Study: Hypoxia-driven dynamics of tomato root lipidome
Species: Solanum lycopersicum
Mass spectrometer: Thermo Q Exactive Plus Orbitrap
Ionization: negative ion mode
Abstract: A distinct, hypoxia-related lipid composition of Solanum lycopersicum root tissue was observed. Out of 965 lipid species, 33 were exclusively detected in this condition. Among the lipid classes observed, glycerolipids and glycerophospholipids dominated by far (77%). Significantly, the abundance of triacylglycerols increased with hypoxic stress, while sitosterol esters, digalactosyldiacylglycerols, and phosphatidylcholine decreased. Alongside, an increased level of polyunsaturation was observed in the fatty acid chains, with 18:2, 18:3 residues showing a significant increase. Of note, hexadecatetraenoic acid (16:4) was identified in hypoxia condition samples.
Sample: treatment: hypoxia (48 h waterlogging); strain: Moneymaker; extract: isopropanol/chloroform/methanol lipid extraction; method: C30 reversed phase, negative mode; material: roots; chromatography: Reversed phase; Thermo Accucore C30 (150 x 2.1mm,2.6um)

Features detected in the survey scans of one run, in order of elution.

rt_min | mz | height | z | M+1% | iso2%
10.70 | 198.8637 | 8.6e4 | - | - | -
10.70 | 629.1268 | 6.8e4 | - | - | -
10.70 | 144.9281 | 6.5e4 | - | - | -
10.70 | 711.5058 | 6.5e4 | - | - | -
10.70 | 183.8971 | 5.4e4 | - | - | -
10.72 | 100.9245 | 4.1e5 | 1 | 8 | -
10.72 | 112.9801 | 1.9e5 | - | - | -
10.72 | 341.8574 | 1.3e5 | - | - | -
10.72 | 115.9150 | 1.3e5 | - | - | -
10.72 | 115.9606 | 1.1e5 | - | - | -
10.72 | 805.4868 | 9.1e4 | 1 | 55 | -
10.72 | 159.0407 | 9.0e4 | - | - | -
10.72 | 206.8827 | 8.5e4 | - | - | -
10.72 | 144.9161 | 8.4e4 | - | - | -
10.72 | 332.8265 | 7.8e4 | - | - | -
10.72 | 116.9229 | 6.5e4 | - | - | -
10.72 | 116.9687 | 6.0e4 | - | - | -
10.72 | 144.9791 | 6.0e4 | - | - | -
10.72 | 196.8538 | 5.3e4 | - | - | -
10.75 | 114.9327 | 4.9e5 | - | - | -
10.75 | 199.8504 | 3.5e5 | 1 | 20 | -
10.75 | 303.8985 | 3.1e5 | 1 | 22 | -
10.75 | 213.9102 | 1.9e5 | - | - | -
10.75 | 729.4712 | 1.4e5 | 1 | 60 | -
10.75 | 115.9160 | 1.2e5 | - | - | -
10.75 | 708.4614 | 1.1e5 | 1 | 54 | -
10.75 | 260.8990 | 1.0e5 | - | - | -
10.75 | 609.4370 | 5.7e4 | - | - | -
10.75 | 159.9381 | 5.3e4 | - | - | -
10.78 | 115.8791 | 1.1e5 | - | - | -
10.78 | 203.8831 | 6.0e4 | - | - | -
10.78 | 842.5552 | 5.9e4 | - | - | -
10.80 | 112.9977 | 7.5e4 | - | - | -
10.83 | 180.9726 | 1.3e5 | - | - | -
10.83 | 158.8921 | 6.5e4 | - | - | -
10.86 | 618.4776 | 2.4e5 | 1 | 45 | -
10.86 | 257.9085 | 9.6e4 | - | - | -
10.86 | 144.9283 | 6.4e4 | - | - | -
10.88 | 778.5030 | 2.7e5 | 1 | 42 | 12
10.88 | 824.5452 | 1.9e5 | 1 | 52 | 12
